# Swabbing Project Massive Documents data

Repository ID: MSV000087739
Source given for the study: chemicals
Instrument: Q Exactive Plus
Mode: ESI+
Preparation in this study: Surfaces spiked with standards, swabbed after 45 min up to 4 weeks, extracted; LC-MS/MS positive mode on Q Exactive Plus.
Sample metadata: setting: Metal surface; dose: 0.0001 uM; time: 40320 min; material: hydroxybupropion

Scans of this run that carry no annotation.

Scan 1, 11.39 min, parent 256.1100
67.030: 34
95.061: 55
110.072: 100
111.079: 39
120.056: 49
122.071: 36
132.057: 30
133.076: 38
134.072: 46
135.067: 59
148.087: 36
149.083: 53
173.083: 69
174.077: 43
175.097: 31
176.093: 47
188.093: 31
214.108: 75
215.105: 55
216.112: 33
249.721: 26

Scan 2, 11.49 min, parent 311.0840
56.050: 39
85.077: 38
96.955: 26
110.071: 85
112.087: 45
124.087: 36
137.082: 35
149.082: 46
151.098: 62
167.849: 29
190.109: 36
192.125: 50
202.109: 49
228.124: 100
229.119: 52
253.119: 43
268.131: 62
269.152: 73
270.146: 96

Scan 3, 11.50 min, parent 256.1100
68.067: 39
110.072: 81
124.915: 43
149.082: 60
176.094: 49
214.109: 48
215.104: 100

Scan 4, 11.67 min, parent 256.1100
59.061: 38
107.061: 43
108.056: 36
110.072: 64
135.066: 33
147.067: 38
149.083: 59
173.082: 59
174.078: 50
214.109: 100
215.104: 58
216.113: 56
229.119: 66

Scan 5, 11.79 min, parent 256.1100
67.919: 30
85.116: 31
102.044: 32
149.082: 44
159.173: 37
173.082: 40
174.077: 62
175.928: 32
214.109: 100
215.104: 99
216.112: 47
229.119: 48
239.104: 37
